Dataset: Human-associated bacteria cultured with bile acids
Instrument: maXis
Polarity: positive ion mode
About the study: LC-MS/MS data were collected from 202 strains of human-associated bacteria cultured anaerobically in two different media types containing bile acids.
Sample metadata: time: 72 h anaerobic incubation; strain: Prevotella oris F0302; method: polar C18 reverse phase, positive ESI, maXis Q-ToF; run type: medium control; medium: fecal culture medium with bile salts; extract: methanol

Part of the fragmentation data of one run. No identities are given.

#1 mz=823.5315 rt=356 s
strong (>30%): 823.536
medium (5-30%): 437.266 431.254 437.193 627.392 627.893 449.245 628.409 547.274 415.280 432.269 787.348 627.444 317.016 725.644 326.173
weak (<5%): 573.231 339.172 451.221 467.268 619.905 734.357

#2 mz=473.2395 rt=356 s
strong (>30%): 415.283 80.948 433.291 431.247
medium (5-30%): 449.253 82.944 413.236 416.287 437.255 467.272 414.242 316.099 468.271 441.244 395.195 455.269 418.842 347.207 438.263 393.213 395.235 83.059

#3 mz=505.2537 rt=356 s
strong (>30%): 437.270 438.270
medium (5-30%): 449.252 431.240 467.288 441.735 355.208 445.253 415.294 233.089 438.193 452.202 110.024 427.242 423.179 470.222 135.079 413.240 380.239 395.225 439.260 452.887

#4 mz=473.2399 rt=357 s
strong (>30%): 80.948 437.269 431.243
medium (5-30%): 415.279 200.954 467.260 140.064 434.293 449.261 413.237 433.298 421.826 307.044 424.521 119.089 181.081 380.200 468.273 180.007 438.257 455.265 425.361

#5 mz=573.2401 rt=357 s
strong (>30%): 437.265 505.253
medium (5-30%): 438.265 366.897 140.068 181.042 161.132 174.950 437.198 491.225 549.184 360.862 439.263 450.266 467.947
weak (<5%): 203.185 373.165 447.212 416.289 186.994 428.209 507.264

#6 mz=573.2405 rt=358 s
strong (>30%): 437.263 438.267
medium (5-30%): 505.258 235.166 239.093 529.196 431.249 413.228 134.997 455.826 419.250 573.234 187.138 528.171 570.309 506.264 198.940 200.948 326.798 181.100 549.184 164.921

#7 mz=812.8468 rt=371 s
strong (>30%): 184.073
medium (5-30%): 200.950 336.926 86.093 185.073 226.949 475.220 375.031 566.026 637.140 158.965 276.934 337.069 262.916 377.246 522.874 743.603 477.405 655.920
weak (<5%): 85.006 269.952 128.950

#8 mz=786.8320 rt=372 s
strong (>30%): 184.072
medium (5-30%): 378.914 336.922 158.964 200.957 310.928 394.888 264.266 380.262 538.721 599.493 653.983 321.875 604.785 174.935 514.893 257.000 293.144 107.967 469.134 226.955 726.935

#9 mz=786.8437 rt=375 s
strong (>30%): 184.073
medium (5-30%): 158.966 310.929 200.954 226.950 599.556 378.911 539.802 642.596 446.902 242.945 600.493 356.838 413.027 352.816 315.081 377.254 577.324 724.507 555.278 336.938 528.845

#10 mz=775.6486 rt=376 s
strong (>30%): 184.073 437.193 226.950 438.195
medium (5-30%): 200.952 437.266 165.035 135.079 185.077 455.206 569.903 446.917 298.956 234.905 285.064 310.928 477.366 538.535 608.793 158.964 553.179 592.806

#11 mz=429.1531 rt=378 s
strong (>30%): 90.976 158.964 226.954
medium (5-30%): 128.998 415.197 151.113 237.041 246.872 121.034 264.273 84.080 267.214 285.086 247.859 334.410 77.036 333.075 311.293 200.954 226.890 111.045 411.299

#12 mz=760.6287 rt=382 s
strong (>30%): 184.074
medium (5-30%): 158.966 226.952 185.079 377.253 146.981 83.087
weak (<5%): 200.953 336.921 388.947 216.940

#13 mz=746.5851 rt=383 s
strong (>30%): 184.074 200.952 605.549
medium (5-30%): 336.927 138.058 95.085 90.979 264.266 606.554 226.955 125.004 404.895 263.237 174.951 501.268 407.184 375.193 437.187 87.101 158.966 126.052 205.088

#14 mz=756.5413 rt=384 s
strong (>30%): 184.073
medium (5-30%): 146.983 419.177 697.478 551.498 570.523 168.062 186.074
weak (<5%): 756.549 335.854 264.270 153.867 87.100 320.864 573.480

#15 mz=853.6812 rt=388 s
strong (>30%): 794.600 670.615 853.685 226.951 310.927
medium (5-30%): 671.615 86.099 204.085 200.956 796.621 795.603 264.268 174.953 672.629 850.663 90.974 378.912 514.907 681.119 97.102 598.859 676.903

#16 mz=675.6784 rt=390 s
strong (>30%): 200.952 338.340
medium (5-30%): 336.927 321.318 673.634 158.968 135.115 335.124 123.048 672.404 128.953 672.624 266.967 673.883 96.047 91.980 119.085 167.105 138.057 282.981 530.396 545.389

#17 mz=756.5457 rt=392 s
strong (>30%): 184.073
medium (5-30%): 146.980 573.486 551.508 697.482 756.556 216.918
weak (<5%): 226.944 124.999 147.984

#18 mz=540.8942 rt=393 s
strong (>30%): 200.951 264.267 252.270
medium (5-30%): 265.272 294.865 311.291 226.949 283.274 266.273 256.251 132.966 290.843 282.285 296.333 82.064 268.932 284.292 175.046 155.960 274.274 169.097 123.080

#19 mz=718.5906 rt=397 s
strong (>30%): 184.073
medium (5-30%): 378.922 310.926 580.536 446.899 579.532 226.953 542.365 577.504 389.215 576.569 712.827 282.260 366.134 282.282 239.227 295.151 311.957 382.302 327.906
weak (<5%): 558.552 674.946

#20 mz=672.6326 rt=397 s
strong (>30%): 200.952 672.630
medium (5-30%): 336.926 404.921 478.777 583.326 186.076 472.897 264.925 590.566 507.380 266.862 669.264 611.409 140.970 352.842 670.349 446.903 213.041 227.951 321.314 524.826

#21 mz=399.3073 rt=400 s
strong (>30%): 399.309
medium (5-30%): 397.322 177.126 184.074 311.300 264.269 204.094 210.182 325.293 343.228 365.184 97.065 396.357 303.299 222.111 355.211
weak (<5%): 271.974

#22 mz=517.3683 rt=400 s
strong (>30%): 517.373
medium (5-30%): 184.887 264.940 515.349 128.953 256.267 515.419 200.954 224.884 252.878 453.243 312.306 385.135 311.837 264.276 317.206 331.094 332.905 458.327 513.529 265.267 324.214

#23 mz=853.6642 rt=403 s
strong (>30%): 794.604 670.611 671.609 795.608 378.914 310.929
medium (5-30%): 200.953 174.952 796.640 86.097 782.554 184.073 672.626 792.577 446.898 599.511 666.613 850.545 578.528 106.962 143.009 849.651

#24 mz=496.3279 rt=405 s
strong (>30%): 158.963 226.950 496.331 90.977
medium (5-30%): 311.293 159.967 493.274 174.959 461.316 437.184 84.065 317.153 359.155 493.316 493.202 264.862 395.260 479.245 343.137 301.098 196.105 260.122

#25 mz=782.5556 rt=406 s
strong (>30%): 184.073
medium (5-30%): 226.958 200.952 185.076 723.494 599.508 578.529 446.904 599.558 146.982 378.917 782.565 310.925 469.263 780.564 575.503 577.525 597.490 600.508 124.998 470.856 165.161

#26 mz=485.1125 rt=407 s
strong (>30%): 485.113
medium (5-30%): 228.229 482.307 283.262 285.021 343.234 148.939 379.078 260.898 213.136 155.143 285.275 277.141 213.012 152.153 216.925 238.113 186.896 252.222 90.977 223.167 302.861

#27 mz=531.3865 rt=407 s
strong (>30%): 531.384 283.263
medium (5-30%): 284.263 158.966 90.976 256.258 364.794 127.145 527.244 160.971 352.800 147.118 226.950 465.039 529.451 331.211 497.826
weak (<5%): 199.126 288.837 311.289 427.033 527.303

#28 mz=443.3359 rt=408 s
strong (>30%): 443.334
medium (5-30%): 167.055 262.863 441.244 133.112 441.319 421.251 377.231
weak (<5%): 140.961 128.950 186.886 377.315 226.951 315.143 441.357

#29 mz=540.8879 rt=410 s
strong (>30%): 200.952 283.261 311.295 264.268 256.267 284.294
medium (5-30%): 312.294 257.265 90.976 302.307 252.272 285.298 158.962 265.283 538.263 252.871 88.075 132.962 313.296
weak (<5%): 226.948 128.954 282.276

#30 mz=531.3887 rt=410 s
strong (>30%): 531.396 283.264
medium (5-30%): 284.265 158.963 268.263 90.978 311.295 200.951 230.036 346.794 317.144 226.942 493.226 128.953 529.390 238.139 280.899 383.106 528.321 529.342 120.988 398.386

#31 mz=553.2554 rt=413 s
strong (>30%): 553.258
medium (5-30%): 550.623 551.627 264.265 419.177
weak (<5%): 420.182 158.962 252.282 519.508 252.194 266.962 251.058 128.953 90.977 104.014 402.858 551.301 213.015 197.049 200.947 324.979 336.919

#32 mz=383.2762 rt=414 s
strong (>30%): 383.277
medium (5-30%): 175.147 90.974 147.960 264.027 345.212 340.352 114.087 251.180 380.337
weak (<5%): 366.322 139.113 144.091 264.270 213.171 239.084 209.080 309.162 324.331

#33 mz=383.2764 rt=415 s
strong (>30%): 383.277
medium (5-30%): 264.274 189.129 184.072 233.224
weak (<5%): 129.043 93.030 128.952 267.117 230.086 150.088 322.065 318.068 381.301 381.174 279.157 293.164

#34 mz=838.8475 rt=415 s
strong (>30%): 226.953 430.915
medium (5-30%): 362.927 654.618 656.588 158.962 781.586 835.571 294.941 184.071 657.605 780.575 186.079 778.594 711.529 836.564 563.391 773.458
weak (<5%): 363.928 769.628 282.974 377.251

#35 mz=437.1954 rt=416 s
strong (>30%): 437.192 184.886 252.875
medium (5-30%): 411.442 90.973 165.092 434.754 83.052 377.309 434.326 158.981 186.884 302.964 291.158 434.380 202.891 111.085 299.052 357.153 384.318 435.200 319.228

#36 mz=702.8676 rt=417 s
strong (>30%): 226.950 184.074
medium (5-30%): 158.964 90.978 185.078 362.929 336.921 294.936

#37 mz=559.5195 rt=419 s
strong (>30%): 559.516 311.294
medium (5-30%): 226.950 216.924 358.154 128.953 90.974 158.963 357.148 557.453 283.266 521.335 256.266 556.528 264.928 355.285 146.979 250.187 267.987 475.467 557.506 284.285

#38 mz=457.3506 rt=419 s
strong (>30%): 457.347
medium (5-30%): 184.882 226.949 180.103 101.071 228.236
weak (<5%): 296.299 185.883 111.083 252.878 256.267 224.200 252.968 315.169 400.212 454.307 352.103 189.121

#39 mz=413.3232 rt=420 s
strong (>30%): 413.325
medium (5-30%): 367.283 343.214 186.095 279.167 156.138 337.156 185.156 251.054 304.235 184.073 289.146 294.961 119.087 411.270 276.956
weak (<5%): 327.215

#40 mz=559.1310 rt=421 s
strong (>30%): 559.130
medium (5-30%): 311.299 158.963 90.978 283.261 226.952 357.151 200.951
weak (<5%): 128.954 256.270 312.306 515.433 262.253 556.527 216.928 80.951 223.095 358.061 284.279 288.144 123.047 225.047
